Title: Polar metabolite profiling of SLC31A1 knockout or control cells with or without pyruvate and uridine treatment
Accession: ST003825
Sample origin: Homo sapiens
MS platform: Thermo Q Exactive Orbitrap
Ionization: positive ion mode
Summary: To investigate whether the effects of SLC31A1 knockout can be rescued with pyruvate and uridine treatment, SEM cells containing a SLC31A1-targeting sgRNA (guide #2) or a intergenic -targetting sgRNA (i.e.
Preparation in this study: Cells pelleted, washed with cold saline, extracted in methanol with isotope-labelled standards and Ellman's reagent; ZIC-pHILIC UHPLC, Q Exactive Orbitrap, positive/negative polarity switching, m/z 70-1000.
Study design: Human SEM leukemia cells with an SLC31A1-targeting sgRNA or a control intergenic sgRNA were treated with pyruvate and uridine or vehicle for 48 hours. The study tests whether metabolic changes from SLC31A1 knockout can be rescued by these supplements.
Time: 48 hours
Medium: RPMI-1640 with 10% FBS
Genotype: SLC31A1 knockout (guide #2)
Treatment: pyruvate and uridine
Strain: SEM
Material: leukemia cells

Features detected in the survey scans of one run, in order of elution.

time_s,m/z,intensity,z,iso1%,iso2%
351,227.212,4.3e4,-,-,-
351,200.165,3.8e4,-,-,-
351,155.034,3.4e4,-,-,-
352,130.159,3.9e5,1,11,-
352,319.065,1.2e5,-,-,-
352,663.451,6.7e4,-,-,-
352,136.039,5.4e4,-,-,-
352,299.123,4.2e4,-,-,-
352,181.097,4.1e4,-,-,-
354,253.082,2.4e5,-,-,-
354,517.040,1.3e5,-,-,-
354,560.043,6.9e4,-,-,-
354,254.012,5.7e4,-,-,-
354,142.074,5.4e4,-,-,-
354,164.067,4.8e4,-,-,-
354,190.098,4.8e4,-,-,-
354,681.477,4.2e4,-,-,-
354,240.050,3.9e4,-,-,-
354,211.169,3.8e4,-,-,-
354,198.185,3.3e4,-,-,-
355,190.071,1.7e5,-,-,-
355,275.070,1.3e5,-,-,-
355,320.077,1.3e5,-,-,-
355,102.051,1.3e5,-,-,-
355,300.064,1.1e5,-,-,-
355,203.082,6.6e4,-,-,-
355,227.184,5.7e4,-,-,-
355,101.060,5.7e4,-,-,-
355,319.081,5.2e4,-,-,-
355,193.134,5.1e4,-,-,-
355,365.090,4.8e4,-,-,-
355,90.547,4.0e4,-,-,-
357,225.087,3.6e5,-,-,-
357,160.060,1.6e5,-,-,-
357,120.061,1.4e5,-,-,-
357,296.097,6.3e4,-,-,-
357,451.935,5.6e4,-,-,-
357,311.179,4.5e4,-,-,-
358,200.103,6.5e4,-,-,-
358,132.081,6.0e4,-,-,-
358,150.027,4.8e4,-,-,-
360,100.112,3.3e5,-,-,-
360,120.069,1.2e5,-,-,-
360,134.118,1.2e5,-,-,-
360,390.119,1.1e5,-,-,-
360,103.052,9.0e4,-,-,-
360,113.023,8.7e4,-,-,-
360,477.949,6.3e4,-,-,-
360,235.081,4.8e4,-,-,-
360,80.049,4.8e4,-,-,-
360,275.124,4.5e4,-,-,-
360,436.930,4.2e4,-,-,-
360,271.092,4.1e4,-,-,-
360,85.048,3.8e4,-,-,-
361,72.044,4.3e5,-,-,-
361,450.932,2.4e5,-,-,-
361,120.080,1.4e5,-,-,-
361,221.092,9.6e4,-,-,-
361,229.099,8.7e4,-,-,-
361,144.081,8.1e4,-,-,-
361,147.076,7.8e4,-,-,-
361,466.906,6.7e4,-,-,-
361,136.022,6.6e4,-,-,-
361,185.045,5.5e4,-,-,-
361,103.039,5.1e4,-,-,-
361,167.034,4.9e4,-,-,-
361,375.091,3.9e4,-,-,-
361,303.044,3.6e4,-,-,-
361,212.090,3.4e4,-,-,-
362,120.061,1.5e5,-,-,-
362,836.905,7.0e4,-,-,-
362,386.118,5.3e4,-,-,-
364,146.060,1.3e5,-,-,-
364,272.135,1.3e5,-,-,-
364,270.120,1.1e5,-,-,-
364,204.100,8.8e4,-,-,-
364,294.054,4.4e4,-,-,-
364,99.055,4.1e4,-,-,-
364,302.067,3.9e4,-,-,-
365,120.062,1.3e5,-,-,-
365,159.092,9.1e4,-,-,-
365,170.060,6.1e4,-,-,-
365,250.988,4.3e4,-,-,-
365,198.043,4.3e4,-,-,-
365,163.133,3.9e4,-,-,-
365,352.320,3.5e4,-,-,-
365,172.097,3.2e4,-,-,-
367,286.139,4.5e5,-,-,-
367,137.071,4.3e5,-,-,-
367,359.107,3.9e5,-,-,-
367,161.092,3.6e5,-,-,-
367,294.082,3.1e5,-,-,-
367,276.071,2.4e5,-,-,-
367,166.071,2.1e5,-,-,-
367,139.087,2.1e5,-,-,-
367,292.113,2.0e5,-,-,-
367,277.102,2.0e5,-,-,-
367,304.065,1.6e5,-,-,-
367,284.124,1.0e5,-,-,-
367,194.085,8.7e4,-,-,-
